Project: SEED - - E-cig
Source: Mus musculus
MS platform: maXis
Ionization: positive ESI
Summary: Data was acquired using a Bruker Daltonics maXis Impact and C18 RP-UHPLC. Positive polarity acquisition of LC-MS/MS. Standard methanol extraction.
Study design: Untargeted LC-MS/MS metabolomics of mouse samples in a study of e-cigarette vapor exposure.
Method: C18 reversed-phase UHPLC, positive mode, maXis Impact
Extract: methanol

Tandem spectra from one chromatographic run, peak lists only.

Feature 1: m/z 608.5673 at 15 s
mz,RelativeIntensity
164.930,51
196.864,26
198.860,19
222.888,31
244.869,63
246.867,17
254.822,26
256.820,51
258.817,21
280.846,41
282.843,19
302.829,100
304.826,46
338.806,22
340.801,17
360.787,22
362.783,25
386.810,17

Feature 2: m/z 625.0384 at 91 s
mz,RelativeIntensity
393.970,3
455.986,2
475.994,3
477.989,4
540.006,12
558.017,5
622.029,100
623.032,18

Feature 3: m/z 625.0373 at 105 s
mz,RelativeIntensity
475.993,2
477.989,4
540.005,11
558.016,4
622.029,100
623.031,17

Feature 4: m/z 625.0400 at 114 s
mz,RelativeIntensity
393.971,2
455.985,2
475.994,3
477.988,4
540.005,12
558.016,4
622.029,100
623.031,17

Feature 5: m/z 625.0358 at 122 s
mz,RelativeIntensity
393.969,3
455.986,2
475.993,3
477.989,4
540.006,11
558.016,4
622.029,100
623.032,18

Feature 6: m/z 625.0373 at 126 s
mz,RelativeIntensity
393.970,2
475.993,3
477.989,5
540.006,11
558.016,4
622.029,100
623.032,19

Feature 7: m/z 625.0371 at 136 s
mz,RelativeIntensity
393.970,2
475.993,3
477.989,4
540.006,11
558.017,4
622.029,100
623.032,18

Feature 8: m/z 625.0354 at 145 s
mz,RelativeIntensity
455.988,2
475.994,2
477.990,4
540.006,11
558.017,4
622.029,100
623.031,17

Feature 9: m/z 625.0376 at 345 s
mz,RelativeIntensity
393.970,2
475.993,2
477.989,4
540.005,11
558.016,4
622.029,100
623.031,18

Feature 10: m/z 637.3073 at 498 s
mz,RelativeIntensity
147.116,14
337.021,16
393.085,37
394.085,6
525.178,24
526.180,7
581.243,100
582.248,30
637.305,40

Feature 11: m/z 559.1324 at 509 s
mz,RelativeIntensity
223.061,9
225.042,6
225.060,12
227.039,6
281.050,6
287.008,8
299.065,5
301.058,4
355.073,4
357.067,11
559.131,100

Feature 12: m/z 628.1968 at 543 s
mz,RelativeIntensity
149.045,8
223.062,44
224.064,11
225.043,18
266.999,14
281.052,20
285.010,35
286.010,10
299.059,37
300.061,11
341.020,8
355.069,100
356.070,36
357.068,18
359.027,25
371.099,19
372.102,7
429.087,9

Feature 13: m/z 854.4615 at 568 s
mz,RelativeIntensity
184.075,3
303.988,6
305.980,100
306.982,13
307.979,6
308.987,2
549.482,2
550.486,3
852.462,4
854.460,47

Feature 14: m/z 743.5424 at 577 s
mz,RelativeIntensity
86.094,3
146.981,14
184.072,100
185.074,5
195.001,11
450.297,3
478.331,3
549.490,6
550.497,5
551.502,3
571.477,4
573.474,3
695.462,9
697.471,3
698.481,3
732.548,6
733.557,4
734.565,4

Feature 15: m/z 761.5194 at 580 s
mz,RelativeIntensity
86.097,4
146.982,4
184.073,100
185.075,6
363.989,3
476.317,17
477.321,4
478.328,27
479.333,6
494.216,3
496.233,6
549.487,7
551.501,5
552.511,3
575.508,3
699.471,3
758.566,11
759.561,7

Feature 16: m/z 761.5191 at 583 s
mz,RelativeIntensity
146.982,6
184.073,100
185.077,4
363.995,2
419.252,2
476.315,12
477.318,4
478.328,20
479.330,4
494.220,2
496.236,5
549.487,2
550.490,2
575.503,3
758.566,8
759.570,4

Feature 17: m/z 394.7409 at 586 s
mz,RelativeIntensity
143.005,6
163.017,5
186.221,100
187.224,6
199.003,6
229.223,5

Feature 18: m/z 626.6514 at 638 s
mz,RelativeIntensity
190.901,13
291.945,3
394.974,6
395.968,4
414.972,4
456.990,4
476.007,5
476.983,3
477.996,4
478.994,5
541.013,9
542.020,5
559.019,8
560.021,4
622.030,3
623.032,100
624.033,63
625.036,12

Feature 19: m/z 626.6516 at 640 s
mz,RelativeIntensity
190.903,10
394.973,4
416.979,3
455.991,4
477.991,5
478.992,10
479.985,3
540.009,6
541.008,16
542.009,7
559.018,6
622.026,4
623.034,100
624.034,68
625.040,8
